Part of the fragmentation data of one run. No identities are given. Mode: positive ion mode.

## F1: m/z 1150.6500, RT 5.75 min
583.3233:100 926.4975:70 927.4987:43 455.2631:37 807.4749:34 584.3289:33 1150.6472:30 225.1591:23 342.1773:19 808.4766:19 928.5038:15 472.2371:14 344.1807:14 585.3262:13 472.2913:11 827.4284:11 454.2264:10 456.2684:8 555.3283:7 828.4372:7 809.4730:7 455.2104:7 909.4786:6 929.5109:6 679.4152:6 245.1238:6 566.3397:6 197.1654:6

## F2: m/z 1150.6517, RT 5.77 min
583.3236:100 926.4968:86 927.4987:52 1150.6517:36 807.4771:33 455.2627:32 584.3254:30 225.1602:16 808.4794:16 344.1832:14 342.1806:14 928.5019:13 472.2379:12 679.4149:10 555.3242:8 585.3307:8 456.2693:8 427.2672:7 809.4781:6 322.2096:6 454.2255:6 197.1657:6 909.4744:6 472.2908:6 566.3286:5 226.1606:4 827.4254:4 314.1858:4

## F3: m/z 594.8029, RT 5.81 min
303.2056:100 140.1438:86 230.1138:70 204.1377:69 331.2009:44 141.1461:26 337.2240:24 231.1174:18 199.0741:18 217.1302:17 245.1256:17 218.1321:15 256.0973:14 205.1431:14 252.0907:14 263.1482:13 365.2150:13 252.1284:12 430.7124:12 211.1807:12 229.1575:12 545.2570:11 304.2115:11 155.0801:11 512.2908:11 326.1876:10 183.1521:10 582.3381:10

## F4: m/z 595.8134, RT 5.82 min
303.2048:100 140.1438:69 204.1374:51 230.1129:50 304.2104:23 199.0759:22 217.1336:21 331.2026:20 171.0447:18 141.1465:12 136.0771:12 200.0779:12 205.1396:11 365.2161:10 263.1346:10 155.0842:9 360.1932:9 430.7225:9 245.1253:9 98.0996:8 256.0974:8 229.1480:8 399.2029:8 213.0912:7 183.1546:7 575.3225:7 239.1726:7 366.2171:7

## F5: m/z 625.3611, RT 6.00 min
622.0293:100 623.0309:36 540.0057:17 558.0164:7 477.9871:5 393.9687:5 455.9853:5 475.9929:4

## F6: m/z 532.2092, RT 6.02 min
199.0752:100 171.0435:23 200.0784:20 256.0959:11 300.0685:11 257.0952:9 181.0651:8 283.1049:6 172.0478:5

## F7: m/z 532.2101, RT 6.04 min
199.0751:100 171.0430:34 256.0968:22 200.0796:13 181.0645:12 143.0489:10 172.0456:10 300.0665:9 201.0796:7 283.1065:7 257.1135:6 115.0572:5 415.1281:5 171.0795:5 188.9992:4 128.0650:4 259.1270:4 231.1571:4 86.0960:4 265.0959:4 302.9057:4

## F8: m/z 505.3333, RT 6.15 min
505.3338:100 323.0537:9 379.1117:8 425.0793:6 236.9210:6 389.0516:6 369.0179:5 387.0155:5 407.0688:5 116.0744:5 154.1603:5 443.0912:4 489.1145:4 266.0851:4 147.0774:4 206.1205:4 446.9287:4 459.1099:4 447.9677:4 240.0359:4 325.0910:4 351.0562:4 503.3622:4 194.0972:4 185.1283:3 365.1095:3 216.9591:3 192.1358:3

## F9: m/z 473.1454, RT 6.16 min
473.1439:100 409.1751:25 417.0854:23 266.9785:10 205.0221:9 410.1738:7 206.0291:6 123.0556:6 310.1413:6 196.2329:6 335.3428:6 297.1415:6 123.0071:5 290.9546:5 358.1424:5 303.2067:5 349.1926:5 267.0264:5 180.1735:5 168.0051:5 309.1230:5 94.8633:5 261.1630:5 419.0928:5 139.0346:5 393.2625:4 471.3072:4 267.9562:4

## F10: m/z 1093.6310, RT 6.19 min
827.4301:100 583.3226:79 828.4310:54 1093.6262:41 584.3259:36 455.2632:34 849.5216:30 850.5260:27 267.2067:23 829.4330:19 342.1797:18 239.2101:13 555.3264:12 486.2591:10 343.1784:10 364.2568:9 722.4547:9 456.2646:9 427.2686:8 721.4631:8 167.1199:7 810.3906:7 148.0591:7 373.1697:7 245.1137:6 608.3766:6 356.1451:6 585.3256:6

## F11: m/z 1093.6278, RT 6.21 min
827.4305:100 583.3220:94 828.4318:68 849.5174:46 584.3246:44 455.2636:37 1093.6263:36 342.1811:29 267.2066:19 850.5207:19 364.2580:17 829.4437:14 245.1132:14 373.1744:11 555.3268:11 140.1428:10 456.2595:10 239.2127:9 827.5497:9 585.3250:8 491.1221:7 810.3945:7 721.4659:6 556.3339:6 314.1782:6 486.2628:6 204.0066:6 355.1593:6

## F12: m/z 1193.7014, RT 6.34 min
926.4949:100 583.3195:70 584.3279:60 928.5010:45 1193.6932:44 455.2592:44 927.5001:40 849.5225:39 342.1736:34 267.2032:27 721.4612:26 135.0021:22 364.2573:21 456.2738:20 495.1231:17 472.2388:16 344.1897:15 580.3803:15 850.5273:15 427.2730:15 555.3238:15 239.2122:14 440.0674:14 453.2128:14 472.1893:13 926.6084:13 338.1444:12 813.4360:12

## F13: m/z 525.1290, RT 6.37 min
525.1310:100 507.1187:26 229.1507:16 205.1825:16 379.1192:13 209.0447:12 128.0718:11 345.0370:11 146.0980:11 165.0320:10 199.0836:10 280.2448:10 315.1501:10 134.0913:10 113.0764:9 83.0486:9 291.8470:9 372.7959:9 254.1494:9 361.1017:9 389.1184:9 251.1476:9 366.8817:9 369.0145:9 157.0607:9 443.1062:9 332.9989:8 485.2682:8

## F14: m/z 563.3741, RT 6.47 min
563.3763:100 306.0172:5 110.0716:5 243.1341:5 147.0605:4 169.0838:4 390.9006:4 216.1691:4 378.2235:4 162.1056:4 268.9074:4 273.2110:4 317.1870:4 319.1223:4 354.9030:4 395.2400:4 140.1361:4 149.0828:4 235.1790:4 323.6910:4 363.0194:4 406.2952:4 97.0696:4 123.0820:4 180.0347:4 208.0657:4 311.2274:4 334.9749:4

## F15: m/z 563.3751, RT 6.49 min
563.3754:100 155.1680:5 173.1194:3 97.0677:3 178.1592:3 361.9067:3 366.9654:3 423.8268:3 171.1555:3 517.6902:3 135.0090:3 247.1469:3 253.0920:3 325.0587:3 330.9343:3 371.0055:3 454.2460:3 328.1880:2 280.9341:2 357.9204:2 367.0949:2 325.0157:2 376.9141:2 164.9885:2 81.1125:2 298.7577:2 219.0195:2 296.1691:2

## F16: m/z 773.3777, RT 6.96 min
331.1286:100 387.1903:61 409.1725:32 388.1960:27 437.1976:20 175.0146:13 275.0659:10 231.0755:10 404.1105:10 506.7800:10 573.9999:10 641.3002:9 129.0997:9 224.9758:9 260.9574:9 116.9155:9 401.0154:9 484.9268:9 83.0522:8 665.0050:8 376.0926:8 304.0242:8 287.2231:8 404.8742:8 557.2307:8 107.0868:8 245.9109:8 692.8083:8

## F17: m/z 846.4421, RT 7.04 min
437.1920:100 119.0856:64 415.2095:57 135.0808:29 281.1380:12 416.2116:12 120.0884:9 147.0644:8 438.1965:6 129.0538:5

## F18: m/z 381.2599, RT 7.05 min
381.2592:100 171.0619:31 173.0772:20 109.0770:7 135.0083:5 93.0655:5 142.0891:5 172.0684:5 261.1021:5 335.9330:4 318.6573:4 127.0368:4 175.0342:4 124.8372:4 338.2946:4 123.1196:4 221.0632:4 286.8864:4 297.9750:4 379.0052:4 207.0793:4 254.9615:4 107.0848:4 278.1159:4 247.9321:4 111.0415:4 255.1584:4 276.8972:4

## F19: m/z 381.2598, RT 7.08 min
381.2605:100 171.0633:60 173.0785:16 91.0552:6 193.8177:6 236.9598:5 250.8894:5 262.2146:5 319.2269:5 302.7535:5 306.2119:5 127.0386:4 258.0785:4 316.9986:4 256.1118:4 170.9995:4 174.0834:4 367.9831:4 101.8532:4 119.0445:4 136.0760:4 170.0183:4 275.1994:4 341.1230:4 162.0500:4 209.1051:4 277.9534:4 262.1534:4

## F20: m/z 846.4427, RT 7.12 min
437.1939:100 119.0847:38 644.0021:25 415.2118:14 135.0044:14 135.0805:13 376.8910:12 225.1095:12 345.1958:12 191.1534:11 739.0463:11 418.0801:11 437.2820:11 438.1955:11 342.2326:11 843.4861:11 281.1324:11 437.0949:11 453.0605:11 194.8901:10 234.2167:10 100.9496:10 657.0928:10 260.9734:10 164.9273:10 531.1607:10 610.3498:10 137.0656:9

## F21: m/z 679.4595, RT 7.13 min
679.4590:100 437.1892:14 622.0208:7 677.4496:6 545.3566:6 84.0425:5 540.7148:5 461.7850:5 133.0804:5 228.9891:5 97.0854:5 115.9995:5 158.1364:5 217.1378:5 157.1554:5 497.0091:5 140.0656:4 361.1585:4 506.9054:4 297.9886:4 504.9692:4 589.7618:4 282.8366:4 430.1489:4 620.0140:4 377.2076:4 446.1226:4 367.8954:4

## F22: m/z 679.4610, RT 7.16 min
679.4585:100 437.1910:24 400.8604:12 662.9359:9 525.0851:9 264.9548:8 289.0749:8 386.2184:8 278.8823:8 354.1397:8 404.9504:7 253.2282:7 337.1183:7 243.0949:7 217.1411:7 598.3295:7 619.0296:7 174.1333:7 384.1038:7 219.1697:6 421.9957:6 528.9734:6 133.0988:6 207.0921:6 442.1595:6 455.1620:6 560.7231:6 602.0053:6

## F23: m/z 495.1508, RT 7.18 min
437.1923:100 438.1978:31 184.0688:11 227.0576:11 439.1957:9 210.8739:9 371.1627:8 260.9992:8 343.9966:8 457.2892:8 326.0345:8 82.9472:8 281.1708:8 289.1332:8 124.9899:7 318.7495:7 150.1259:7 211.0673:7 465.3332:7 194.9984:7 166.0448:7 331.1844:7 337.1155:7 215.1417:7 277.0294:7 172.9940:7 250.8107:7 248.1857:7

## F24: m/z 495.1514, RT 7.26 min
437.1916:100 438.1924:40 80.9498:18 303.1186:17 135.0784:10 314.0044:10 439.1988:10 166.0372:10 124.9972:9 253.0764:9 184.0797:9 436.2104:8 185.0249:8 238.7872:8 259.1879:8 427.7898:8 263.0846:8 160.1200:7 308.9558:7 364.1076:7 161.0117:7 172.0384:7 186.0782:7 194.9818:7 218.0733:7 142.9957:7 301.2301:7 460.1846:7

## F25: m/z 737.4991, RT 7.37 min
737.5010:100 167.1483:6 731.0327:6 493.2671:5 117.0962:5 300.1133:5 375.2414:5 534.7041:5 731.3713:5 266.8999:5 471.1795:5 98.9532:4 384.7626:4 663.0077:4 732.8182:4 679.0070:4 225.1579:4 397.2111:4 241.9525:4 371.1621:4 498.4641:4 466.9559:4 489.1256:4 658.9854:4 405.9792:4 567.8301:4 632.3361:4 172.0488:4

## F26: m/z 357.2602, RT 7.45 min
357.2599:100 296.2935:20 136.0876:15 162.0546:12 279.1057:11 309.0116:9 111.0415:9 135.0807:9 184.0931:9 161.0965:8 192.0670:8 316.0967:8 177.0440:8 120.0857:7 270.9127:7 233.0803:7 253.1427:7 323.2193:7 154.1545:7 219.1137:7 149.0586:7 172.0905:7 298.3044:7 299.1634:7 305.1275:7 204.1048:7 255.1202:7 189.1633:7

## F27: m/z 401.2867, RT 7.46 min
401.2859:100 296.2961:12 317.9337:9 177.1048:8 380.3084:8 297.3336:7 204.9663:7 184.1039:7 111.1190:7 333.1260:7 208.0737:7 340.3195:7 380.8418:7 188.0412:7 174.1673:6 133.9648:6 149.1387:6 297.3013:6 335.1646:6 308.2852:6 159.0125:6 390.3940:6 125.1306:6 356.2452:6 142.9458:6 226.1462:6 313.1947:5 174.1463:5

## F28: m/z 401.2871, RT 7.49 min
401.2866:100 296.2925:80 297.2963:24 86.1070:14 100.0775:14 100.9205:13 118.0640:13 145.0689:13 269.2531:12 381.3308:12 115.9633:12 307.9747:11 399.3016:11 116.9586:11 139.0370:11 214.0846:11 174.1490:11 184.0770:11 313.1806:11 234.8836:10 236.1618:10 298.2995:10 397.9759:10 297.3508:10 312.2420:10 333.9502:10 151.9779:9 244.9238:9

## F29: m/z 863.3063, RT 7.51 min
622.0264:100 242.2843:39 243.2846:19 623.0297:16 314.1770:5 737.5450:5 547.0246:5 370.1524:5 624.0323:5 521.2383:4 596.0207:4 719.3247:4 154.9973:4

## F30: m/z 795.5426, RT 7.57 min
795.5422:100 291.2057:9 177.1116:8 370.0529:8 681.8068:8 371.1613:7 429.0077:7 174.0834:7 441.1276:7 667.0497:7 175.1420:7 358.9368:7 640.1381:7 643.0787:7 719.5167:7 296.8882:6 537.3964:6 594.2748:6 655.8453:6 792.5518:6 357.1501:6 262.9362:6 294.2293:6 454.7676:6 607.3972:6 734.9990:6 221.1400:6 503.3089:6

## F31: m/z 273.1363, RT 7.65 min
180.0819:100 167.0751:36 181.0826:29 95.0881:26 198.1171:17 148.0885:15 174.0912:14 113.0954:14 258.1191:14 197.1083:14 271.1745:14 93.0598:13 184.1032:13 167.9278:13 184.1138:13 168.0837:12 158.8045:12 199.1105:12 216.0758:12 271.1418:11 133.1011:11 145.1001:11 109.1061:11 166.0628:11 129.0704:10 155.9640:10 149.0295:10 156.0807:10

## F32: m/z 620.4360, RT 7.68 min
540.0056:100 477.9893:40 558.0154:34 475.9923:27 393.9711:21 415.9725:15 413.9751:15 331.9523:15 455.9868:14 233.1895:12 541.0088:11 351.9589:10 277.2154:9 125.9924:9 165.0912:8 291.9350:7 274.9341:6 353.9544:6 147.0798:6 329.9567:6 269.9370:6 309.9476:6 395.9675:5 289.9437:5 248.9810:5 416.9639:5 373.9655:5 311.9539:5

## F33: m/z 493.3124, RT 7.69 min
493.3125:100 127.0361:3 136.0761:2 116.0547:2 491.2162:2 188.0673:2 227.1084:2 123.9991:2 169.1357:2 142.0644:2 258.2287:2 277.8673:2 90.0659:2 159.1154:2 243.1215:2 421.2300:2 111.0419:2 133.0874:2 393.2944:2 275.1303:2 455.7858:2 221.0780:2 308.9419:2 171.0624:2 479.0832:2 204.0595:2 356.2454:2 368.1206:2

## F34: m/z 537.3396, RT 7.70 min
537.3403:100 459.3151:12 243.1141:11 199.0893:11 365.1359:9 334.1683:9 74.1076:8 168.9985:8 291.1481:7 405.2425:7 88.0754:7 117.0919:7 219.0844:7 363.0274:7 435.3598:7 301.2114:6 158.9599:6 391.1409:6 125.0728:6 345.0078:6 386.9727:6 89.0650:6 203.1093:6 276.2295:6 298.1490:6 440.9983:6 337.0854:6 165.0806:6

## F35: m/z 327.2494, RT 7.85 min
327.2487:100 186.2219:32 184.2054:10 187.2224:8 128.0763:6 93.0674:5 240.1098:5 270.0560:5 283.8940:5 123.1019:5 182.8383:5 189.9624:5 281.2908:5 234.0737:4 170.1036:4 106.1262:4 157.0806:4 185.2114:4 207.1192:4 197.1501:4 213.1402:4 283.1409:4 268.1808:4 293.0301:4 325.2237:4 203.1460:4 162.1057:3 170.8436:3

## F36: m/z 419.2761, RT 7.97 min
419.2748:100 288.1115:27 183.0910:19 366.1565:16 381.1700:15 331.1677:13 395.2196:13 187.0841:10 380.1620:10 293.1339:9 169.0884:7 353.1774:6 289.1224:6 351.1582:6 379.1564:6 127.0368:6 330.1580:5 144.0463:5 290.1368:4 364.1500:4 209.1023:4 111.0395:4 95.0629:4 156.0857:3 112.0586:3 182.0577:3 274.1061:3 352.1726:3

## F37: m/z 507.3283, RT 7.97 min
507.3275:100 156.0708:4 381.1906:3 171.0609:2 135.0091:2 240.2671:2 259.1175:2 280.1784:2 111.0499:2 218.1379:2 142.0552:2 459.2980:2 155.0683:2 382.1862:2 113.0659:2 133.0641:2 148.0821:2 192.9966:2 346.0645:2 184.0959:2 96.9209:2 105.0702:2 218.0762:2 232.0920:2 157.0558:2 200.1003:2 127.0570:2 227.1351:2

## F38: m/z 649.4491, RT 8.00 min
649.4482:100 579.2247:25 635.2957:14 393.0891:13 89.0612:13 343.2198:12 209.1224:12 349.2707:11 316.7792:10 119.0887:10 597.2442:9 293.2037:9 436.3556:9 261.2169:9 124.0831:9 498.8366:9 122.0235:8 239.0507:8 240.9114:8 591.0322:8 647.0673:8 465.9080:8 175.0367:8 421.4199:8 630.7819:8 223.8769:8 209.1569:8 597.3608:7

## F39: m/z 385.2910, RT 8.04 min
385.2917:100 382.1814:14 259.7802:13 95.1055:13 179.1078:12 383.1107:12 110.1050:12 239.1221:11 270.9683:11 144.0937:11 114.0551:11 184.1039:10 382.4535:10 185.0654:10 201.1421:10 107.0827:10 244.2646:10 218.1143:10 302.9368:10 383.2430:10 164.9350:10 333.0277:10 216.9182:9 286.2974:9 325.2883:9 362.4479:9 110.0779:9 365.3109:9

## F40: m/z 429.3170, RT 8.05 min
429.3175:100 311.2939:19 381.3947:17 343.2264:11 121.0658:11 427.3249:8 371.1581:8 258.1615:7 318.1074:7 366.1359:7 316.1957:7 329.9696:7 427.2995:7 110.0675:6 235.0298:6 339.2494:6 200.1481:6 139.0768:6 367.2170:6 175.0321:6 116.1045:6 165.1112:6 370.8142:6 372.0441:6 184.1039:6 379.2296:5 137.0052:5 380.4578:5

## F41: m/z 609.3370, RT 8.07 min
609.3373:100 385.1783:5 606.4226:5 607.3233:5 515.8920:4 174.0913:4 366.2996:4 310.8596:4 341.2260:3 184.1024:3 578.4858:3 382.1465:3 138.9081:3 473.2702:3 343.2154:3 243.1227:3 294.1918:3 178.0267:3 237.1772:3 593.2528:3 408.2172:3 457.2000:3 580.1462:3 301.1473:3 449.7748:3 137.0680:3 475.3180:3 481.0209:3

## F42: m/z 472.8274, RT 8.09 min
177.1101:100 133.0861:56 375.1961:47 221.1411:41 325.3047:40 437.2273:36 333.1825:30 471.3260:25 289.1608:24 89.0630:23 329.1361:22 419.2274:22 131.0700:22 111.1484:21 144.0746:21 181.1248:21 117.0898:20 470.7049:19 463.2491:19 441.2571:18 89.1138:18 168.1057:18 207.8939:18

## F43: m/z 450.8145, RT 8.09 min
89.0618:100 437.2309:86 133.0852:78 144.0783:51 102.0677:48 177.1114:38 200.9252:30 166.0885:28 80.0544:26 117.1005:25 287.1464:24 425.3223:24 242.9740:24 289.1840:24 449.2914:24 278.2220:23 359.1893:23 221.1328:23 241.0010:23 365.1515:23 133.1057:23 139.1121:23 75.0587:22 241.2264:22 443.2805:22 208.0461:22 352.2120:22 419.2152:22

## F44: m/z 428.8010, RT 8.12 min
177.1105:100 380.3895:88 89.0622:73 391.1960:62 311.2935:50 87.0445:43 124.0788:43 381.3893:42 132.0779:41 394.2136:40 393.2032:38 133.0876:38 117.0919:37 382.3954:36 222.1404:35 93.0752:34 255.1807:34 101.0564:32 399.3614:32 91.0591:32 111.1317:31 243.1120:31 344.9783:31 166.0748:30 214.0498:30

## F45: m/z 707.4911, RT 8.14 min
707.4911:100 133.0883:1 177.1117:1 504.3064:1 505.3119:1 134.0869:1

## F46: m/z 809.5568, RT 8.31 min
809.5594:100 133.0876:3 131.0722:2 807.4694:2 232.8921:2 293.1457:2 454.9581:2 685.4239:2 542.6995:2 807.2733:2 177.0915:2 568.2322:2 69.8961:2 203.1261:2 455.7429:2 160.0469:2 177.1126:2 198.2262:2 593.3831:2 226.0295:2 244.0471:2 723.6868:2 491.2025:1 217.1523:1 463.2897:1 591.3607:1 200.0383:1 327.1984:1

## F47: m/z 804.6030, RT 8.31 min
133.0858:100 177.1129:69 591.3542:57 89.0605:37 804.5991:29 131.0688:23 134.0913:22 592.3565:22 221.1357:21 178.1167:16 117.0918:15 283.1706:14 265.1639:13 610.3069:13 327.2047:12 179.1220:11 176.1035:10 353.2209:10 178.1539:10 63.9505:9 103.0221:9 593.3513:9 61.9429:9 281.1607:9 176.1325:9 309.6653:9 175.1003:8 147.0509:8

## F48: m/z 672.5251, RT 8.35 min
133.0866:100 459.2760:55 177.1113:42 89.0611:35 672.5200:19 265.1623:18 371.2280:14 283.1725:12 222.1447:11 460.2841:11 221.1400:9 597.2399:8 134.0896:8 219.1242:8 415.2739:7 239.1540:7 83.0522:7 267.1790:7 415.2411:6 670.3417:6 257.0255:6 598.2394:6 457.9565:6 353.2250:6 409.0728:5 319.1860:5 273.1814:5 298.2768:5

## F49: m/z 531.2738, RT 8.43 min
119.0859:100 263.1275:17 133.0657:17 120.0894:10 447.7662:7 266.1697:5 133.1008:5 129.0524:5 133.8798:5 183.0724:5 104.0599:5 107.0838:5 95.0862:5 151.1288:5 297.2721:5 158.1065:5 222.1345:4 263.1768:4 94.0655:4 91.0515:4 449.0080:4 136.0947:4

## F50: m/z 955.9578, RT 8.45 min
637.3049:100 581.2433:69 638.3082:36 582.2463:25 525.1787:12 639.3119:8 393.0865:7 337.0227:5 583.2495:5

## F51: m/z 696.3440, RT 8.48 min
581.2440:100 659.2887:76 637.3010:56 638.3057:34 582.2402:32 393.0871:32 337.0186:26 525.1786:23 174.1284:18 638.3646:16 526.1865:14 581.3479:13 91.0535:13 347.2410:11 191.0246:11 583.2886:10 165.0859:10 583.2441:10 118.0620:9 175.1449:9 236.1567:9 330.9856:9 469.1075:9 660.2675:9 180.0778:9 659.3969:9 162.8104:9 181.0261:9

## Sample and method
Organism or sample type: Staphylococcus aureus
MS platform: maxis
Preparation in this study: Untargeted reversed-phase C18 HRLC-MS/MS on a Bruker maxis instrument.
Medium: RPMI
Study: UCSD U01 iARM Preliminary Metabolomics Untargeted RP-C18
